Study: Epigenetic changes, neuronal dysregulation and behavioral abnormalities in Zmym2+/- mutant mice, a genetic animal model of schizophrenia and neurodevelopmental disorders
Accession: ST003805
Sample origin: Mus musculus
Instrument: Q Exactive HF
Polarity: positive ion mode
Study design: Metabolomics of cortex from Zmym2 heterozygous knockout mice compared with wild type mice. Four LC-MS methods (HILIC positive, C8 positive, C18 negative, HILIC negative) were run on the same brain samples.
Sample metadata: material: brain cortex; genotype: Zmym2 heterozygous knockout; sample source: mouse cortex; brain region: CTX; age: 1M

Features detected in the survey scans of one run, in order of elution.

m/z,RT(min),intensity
125.071,4.32,1.5e6
123.092,4.32,5.9e5
104.071,4.32,4.5e5
166.098,4.32,1.4e6
361.274,4.32,1.0e6
114.067,4.32,6.3e5
125.091,4.32,4.2e5
206.103,4.33,4.0e5
121.040,4.33,1.0e6
240.181,4.33,4.7e5
89.060,4.33,4.7e5
116.035,4.34,1.5e6
196.170,4.34,1.3e6
124.059,4.34,8.0e5
123.092,4.34,5.6e5
159.048,4.35,2.2e6
166.098,4.36,1.4e6
133.086,4.36,8.7e5
136.062,4.36,7.8e5
100.076,4.37,2.5e6
74.024,4.37,5.6e5
190.071,4.37,3.1e6
300.093,4.38,6.7e5
89.060,4.38,5.7e5
86.060,4.38,4.0e5
299.100,4.39,1.4e6
172.061,4.39,1.1e6
133.086,4.39,8.9e5
89.060,4.40,6.5e5
74.024,4.40,6.3e5
100.076,4.40,2.5e6
212.149,4.40,2.4e6
195.128,4.40,3.4e5
195.119,4.41,3.2e5
137.046,4.41,3.1e5
212.053,4.41,1.6e6
116.034,4.42,3.1e6
197.127,4.42,4.9e5
212.149,4.43,2.4e6
70.029,4.43,1.1e6
286.103,4.43,5.0e5
212.053,4.43,2.3e6
154.061,4.43,5.9e5
86.060,4.43,4.0e5
159.042,4.43,2.6e5
196.170,4.44,1.3e6
148.061,4.45,1.8e6
100.076,4.45,2.5e6
236.022,4.45,4.2e5
84.044,4.45,7.6e5
135.042,4.45,2.6e5
70.029,4.46,9.8e5
339.289,4.46,8.7e5
126.092,4.46,4.4e5
148.061,4.47,1.9e6
351.103,4.47,5.5e5
172.061,4.48,2.5e6
153.041,4.48,1.1e6
176.062,4.48,3.6e5
176.047,4.48,2.7e5
400.020,4.49,4.8e5
369.351,4.49,2.8e5
135.048,4.49,2.7e6
148.061,4.49,2.1e6
125.071,4.49,1.2e6
285.083,4.49,9.2e5
405.023,4.49,5.1e5
86.060,4.49,4.0e5
172.061,4.49,3.3e6
100.076,4.49,2.9e6
214.011,4.49,2.5e6
254.033,4.49,2.0e6
276.015,4.49,1.8e6
373.085,4.49,1.1e6
153.066,4.49,1.0e6
114.067,4.49,9.1e5
84.044,4.49,8.6e5
312.004,4.49,7.9e5
104.071,4.49,7.3e5
98.024,4.49,3.9e5
118.087,4.49,3.8e5
433.052,4.49,2.7e5
87.044,4.49,2.5e5
141.001,4.50,4.5e5
291.988,4.50,4.2e5
220.082,4.50,2.6e5
135.048,4.50,2.4e6
116.035,4.51,2.4e6
70.029,4.51,6.6e5
254.168,4.51,5.6e5
148.061,4.53,2.2e6
214.011,4.53,2.1e6
125.071,4.53,1.4e6
132.077,4.53,6.2e5
270.191,4.54,1.9e6
216.086,4.54,8.3e5
100.076,4.55,2.6e6
125.071,4.55,1.4e6
118.065,4.55,6.2e5
140.107,4.55,4.5e5
